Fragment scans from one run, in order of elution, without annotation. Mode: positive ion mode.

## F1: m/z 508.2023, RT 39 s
strong (>30%): 120.0815 166.0871
medium (5-30%): 145.0502 131.0488 149.0605 167.0864 121.0858 365.1004 279.0373
weak (<5%): 163.0623 213.0384 321.0517 91.0498 240.0230 280.0457 274.0374 335.9886 236.0117 166.0475 360.9051 93.0676 124.0095

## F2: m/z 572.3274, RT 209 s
strong (>30%): 183.1506 110.0713 211.1440 365.2054 141.0987 448.2362
medium (5-30%): 379.1755 282.1817 205.1162 219.0902 519.2748 365.7042 298.1775 308.6842 365.7096 478.2953 212.1450 351.2143 379.2288 247.1154 351.1787 449.2254

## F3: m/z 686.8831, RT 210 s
strong (>30%): 230.1145 119.0816 183.1506 195.0776 211.1443 365.2075 282.1833 252.1094 448.2285
medium (5-30%): 110.0725 334.1846 519.2686 325.1912 202.1188 572.3259 470.2746 365.7101 615.3645 231.1194 379.2329 474.2402 413.7308

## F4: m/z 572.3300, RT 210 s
strong (>30%): 183.1493 211.1463 110.0706 252.1096
medium (5-30%): 365.2104 365.7032 308.6894 448.2301 380.2311 519.2655 224.1188 529.2989 227.1396 307.1714 282.1755 138.0755 456.2757 308.1650 380.1885 470.2704 478.2928 361.1918

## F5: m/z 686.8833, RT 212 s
strong (>30%): 119.0827 230.1140 211.1447 183.1498 195.0778 110.0725 282.1796 365.2079 448.2329 334.1869 379.1787 519.2674 252.1121
medium (5-30%): 212.1041 202.1189 212.1435 405.2290 666.3535 298.1728 283.1918 572.3220 308.6906

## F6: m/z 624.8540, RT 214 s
strong (>30%): 622.0287 623.0311
medium (5-30%): 540.0042 477.9875 415.9783 226.1182 259.0973 455.9930 475.9925 570.3057 393.9938 331.9586 215.1335 467.4299 413.9711
weak (<5%): 422.2610 434.8612 86.0944 623.1395 504.9107 622.1230 216.9333

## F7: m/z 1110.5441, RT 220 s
strong (>30%): 286.1777
medium (5-30%): 183.1505 211.1456 287.1797 184.1547 212.1461 189.1267 288.1859 385.2416 240.1334 1100.5096 1055.8274 467.8633 171.0838 120.0813 978.5085 183.0686 731.8604 270.1447 774.3723 822.9045 305.1573

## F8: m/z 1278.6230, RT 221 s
strong (>30%): 1278.6268 286.1783 858.3933
medium (5-30%): 858.4697 183.1514 858.9054 366.1438 859.9285 1095.0496 1200.0779 1134.8734 581.2896 839.2133 1149.3302 1128.7008 1159.5540 555.7116 1065.5122 1254.3073 189.1277 416.1350 451.2320

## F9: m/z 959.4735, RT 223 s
strong (>30%): 286.1766 183.1505
medium (5-30%): 211.1441 287.1779 189.1261 858.9007 212.1486
weak (<5%): 288.1831 801.4012 822.4045 858.4072 171.0800 385.2412 672.8185 86.0972 171.0124 252.1355 143.1198 242.1527 212.1004 673.3201 184.1564

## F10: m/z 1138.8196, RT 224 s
strong (>30%): 286.1765
medium (5-30%): 211.1453 183.1497 287.1796 967.2258 169.1407 385.2450 1138.8033 233.1688 332.1979 261.1609 189.1218 386.2436 687.3115 86.0956 822.9059 894.8901
weak (<5%): 724.3416 1010.2964 1091.5352 212.1490 197.1320

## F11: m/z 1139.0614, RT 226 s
strong (>30%): 286.1774 211.1418
medium (5-30%): 287.1805 183.1484 233.1641 385.2469 189.1212 129.1073 585.1021 434.7989 839.7733 980.8120 829.9059 288.1841 179.0726 372.1809 230.0731 562.3677 130.9507 1004.4917 881.4343 895.7404

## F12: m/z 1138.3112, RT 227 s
strong (>30%): 286.1759
medium (5-30%): 287.1841 211.1449 183.1477 189.1253 303.1851 815.6343 354.0384 120.0808 1042.3788 235.2609 905.9368 110.0631 184.1563 211.0969 413.2737 956.7690 233.1618 498.3082 997.2219 284.1522 1006.0358

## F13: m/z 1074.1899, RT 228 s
strong (>30%): 286.1768
medium (5-30%): 211.1445 183.1497 287.1793 385.2474 940.4275
weak (<5%): 979.1238 284.1567 212.1483 244.0968 190.1292 946.4314 171.0770 940.7623 386.2406 812.3501 940.1287 980.1407 189.1249 373.2416 430.1561 978.7784

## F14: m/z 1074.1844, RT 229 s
strong (>30%): 286.1762 287.1797
medium (5-30%): 183.1508 211.1449 244.0965 385.2488 212.1509 189.1227
weak (<5%): 143.0805 86.0982 187.1444 401.2357 853.7304 987.4445 944.7520 1026.5162 184.1476 868.7227 815.3330 812.9395 190.1270 573.1856

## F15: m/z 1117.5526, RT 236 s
strong (>30%): 286.1761
medium (5-30%): 211.1464 287.1794 859.8825 183.1503 774.8670 385.2448 774.3615 401.2303 212.1440 916.4346 288.1787 916.9318 347.1178 915.9207 563.1904 756.8284 775.3458 956.9459 782.6601 80.9493 614.7206

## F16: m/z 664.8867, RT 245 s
strong (>30%): 263.1400 169.1348 197.1336 242.1908 231.1139
medium (5-30%): 203.1223 155.1194 286.1418 381.2089 157.0985 427.2326 311.2179 181.0990 129.1017 284.0953 87.1044 404.7952 140.0901 341.2742 310.2173 86.0967 156.1216

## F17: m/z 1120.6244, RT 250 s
strong (>30%): 862.4764 199.1814 426.2353 784.9447 298.1763 598.3240 205.1210 863.4852 814.9689 169.1339 228.1366 197.1313 895.9932 227.1764 824.4844 252.1090 711.4026 456.2773 470.2751 485.2399 183.1527 280.1661

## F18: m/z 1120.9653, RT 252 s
strong (>30%): 333.0626 169.1362 784.9337 205.1173 199.1798 341.2260 729.4033 598.3221 355.0506 227.1757 862.4822 896.0056 426.2318 572.3332 298.1759 572.8400 687.8874 200.1895 231.1197 937.5751 311.0915
medium (5-30%): 896.5040

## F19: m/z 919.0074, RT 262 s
strong (>30%): 200.1016 158.9653 198.1297 628.8384 484.2450 240.1000 441.7488 183.1469 207.0873 314.2143 221.0871 326.1437 372.1658 871.9959 280.1688 319.1526 408.2099 701.3776 136.0703 147.0783 229.1545 513.8071

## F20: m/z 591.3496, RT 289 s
strong (>30%): 278.1902 279.1931
medium (5-30%): 233.1336 191.0866 117.0668
weak (<5%): 234.1385 218.1106 224.8951 155.0853 205.1032 130.0717 160.1929 280.1961 88.9844 156.8841 118.0871 185.0453 278.2308 420.9420 84.0811 167.0836 179.0908

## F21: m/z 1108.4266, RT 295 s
strong (>30%): 226.1182 138.0562 204.0873 136.0769 169.1344 159.0924 110.0712 366.1408 211.1440 345.1768 168.0678
medium (5-30%): 339.1972 186.0770 780.4171 227.1282 129.1019 323.1719 183.1487 103.0542 198.1245 199.1770 130.0631

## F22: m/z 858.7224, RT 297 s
strong (>30%): 226.1194 183.1500 211.1456 136.0752 323.1692 110.0722 169.1323
medium (5-30%): 115.0876 226.1563 508.2262 171.1120 324.1734 640.3923 239.1124 410.2600 354.1770 598.3010 282.1785 436.2569 624.3686 280.1683 572.8387

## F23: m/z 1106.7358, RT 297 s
strong (>30%): 226.1201 138.0567 211.1454 366.1395 323.1723 136.0746 204.0871 448.2314 245.1329 339.2043 110.0722 436.2617
medium (5-30%): 227.1255 183.1494 115.0887 410.2429 453.2477 933.6320 465.2182 292.1053 168.0656 354.1772

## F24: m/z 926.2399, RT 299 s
strong (>30%): 226.1200 183.1508 169.1336 211.1459
medium (5-30%): 115.0851 120.0827 227.1201 198.1255 339.2433 327.1675 129.1036 354.1747 136.0761 282.1765 309.1515 226.1536 624.3771 507.2267 922.0052 550.3013 212.1445 84.0438

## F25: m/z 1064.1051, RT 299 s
strong (>30%): 226.1182 183.1489 211.1455 345.1779 168.0642 110.0739
medium (5-30%): 186.0775 339.1981 453.2483 324.2285 212.1447 245.1294 252.1113 697.3704 599.3257 169.1355 217.1440 227.1284 268.1605 436.2564 229.1199 144.0661

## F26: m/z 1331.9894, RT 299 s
strong (>30%): 226.1222 204.0892 345.1775 138.0565
medium (5-30%): 129.1026 183.1508 120.0808 159.0926 243.0317 186.0809 555.3233 452.2295 296.1353 323.1666 191.1210 198.1294 146.0928 433.2498 312.2086 598.3020 78.0329 436.2559

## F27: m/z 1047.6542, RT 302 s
strong (>30%): 183.1498 226.1202 211.1437 136.0764 115.0875
medium (5-30%): 197.1279 340.1590 327.1640 110.0703 354.1750 198.1248 138.0557 203.1196 339.1979 862.4863 598.3060 453.2451 436.2571 438.3152 422.2358 788.4003 169.1320

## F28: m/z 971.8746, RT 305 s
strong (>30%): 226.1185 211.1447 197.1273
medium (5-30%): 354.1784 231.1163 183.1502 101.0693 110.0704 203.1233 436.2440 155.1189 212.1422 396.2181 268.1674 323.1685 169.1337 418.7664 624.3703 228.1334 565.3093 598.3028 280.1621

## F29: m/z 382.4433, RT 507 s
strong (>30%): 382.4403
medium (5-30%): 214.2519 139.9987 186.2215 165.9556 208.1360 163.9057 327.8698 271.2185 337.2548 175.9928 158.9656 179.0704 184.0954 118.9662 220.9131 184.9812 138.0767 242.2800 147.1148 191.1775 380.1043

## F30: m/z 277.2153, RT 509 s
strong (>30%): 149.0222 121.0304
medium (5-30%): 191.0838 150.0262 105.0722 161.0953 95.0806 147.0808 89.9888 193.0425 256.9223 275.2795 165.1242 203.1161 230.8942 188.1631 202.0467 236.9014 216.8808 106.9305 164.1066 153.0760

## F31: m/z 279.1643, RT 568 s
strong (>30%): 149.0270
medium (5-30%): 121.0296 204.0949 150.0311 87.0420 205.1119 201.0506 191.0908 98.0734 217.1049 91.0556 130.0906 151.0337 106.0773 117.1499 87.0655 111.0856 157.0721 249.1994 218.1151 165.0613 167.0403

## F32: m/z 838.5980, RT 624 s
strong (>30%): 117.0909 87.0450 203.1314
medium (5-30%): 190.8992 707.4564 216.9232 297.1989 457.2714 475.2807 200.1214 175.1332 172.0143 177.1490 206.9010 261.1637 488.3383 143.0939 494.1186 191.0256 784.5354 226.9776 209.1200

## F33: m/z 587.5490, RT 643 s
strong (>30%): 587.5458
medium (5-30%): 314.9714 161.0165 172.1011 271.1582 197.1873 255.2323 213.0098 181.0835 233.2554 297.2431 428.2780 189.0141 158.9662 414.1299 107.9624 179.0988 365.1151 179.1733 284.8068 241.0805 264.9616

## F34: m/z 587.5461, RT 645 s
strong (>30%): 587.5474
medium (5-30%): 314.8727 273.0995 123.0414 295.1187 215.0572 213.0108 315.1981 423.1632 148.9764 161.0140 585.5529 277.1749 373.1241 217.0557 156.1056 222.9733 278.1421 331.1743 158.9657 158.9899 284.9093

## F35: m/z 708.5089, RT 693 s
strong (>30%): 551.3281 607.3958 663.4533 495.2687 552.3294 608.3893
medium (5-30%): 664.4517 496.2700 609.3947 553.3439 665.4543 383.1445 497.2756 291.2324 325.2072 664.5718 439.2023 121.0696 473.1631 551.4470 440.2065 706.4736

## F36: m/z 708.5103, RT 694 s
strong (>30%): 551.3286 607.3905 495.2666 663.4538 608.3912 552.3315 664.4562
medium (5-30%): 496.2696 609.3871 439.2029 665.4636 553.3335 663.5571 291.2300 708.5093 383.1417 361.8344 494.2473
weak (<5%): 439.2910 119.0830 541.2206 496.3504

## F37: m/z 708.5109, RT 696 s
strong (>30%): 551.3276 607.3898 495.2665 663.4476 552.3297 608.3922 439.2064
medium (5-30%): 664.4547 496.2727 553.3292 440.2072 706.4794 570.3813 147.1143 440.2373 327.2141 255.1947 158.9676 178.1162 609.3971 180.8352 497.2841

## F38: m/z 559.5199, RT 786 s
strong (>30%): 559.5220
medium (5-30%): 365.1057 106.9635 300.0785 181.0923 235.1303 107.9691 254.0946 205.0558 557.5191 527.4736 413.8243
weak (<5%): 511.4180 213.0803 175.0367 508.9037 218.2355 389.3053 450.4781 518.2964 233.0712 471.3325

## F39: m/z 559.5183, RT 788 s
strong (>30%): 559.5203
medium (5-30%): 160.1560 516.3215 242.2865 556.1223 323.2255 148.9870 155.0750 281.0021 103.0549 467.8097 331.1465 162.1115 282.2865 315.2027 526.8173 221.1173
weak (<5%): 172.0934 210.9475 301.7583 544.8589 162.0154

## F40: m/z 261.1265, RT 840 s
strong (>30%): 261.1280
medium (5-30%): 189.0889 149.0589 146.0729 184.0981 178.1206 190.0949 188.0799 193.0714 161.0972 109.0974 119.1261 206.1118 221.1238 164.1208 167.0712 123.0404 107.0542 230.1528 242.1816 121.0649 192.8726

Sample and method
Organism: Homo sapiens
Mass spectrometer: maXis
Method: RPLC positive mode, maXis impact HD
Material: breast milk
Study: human breast milk metabolomics (positive mode)
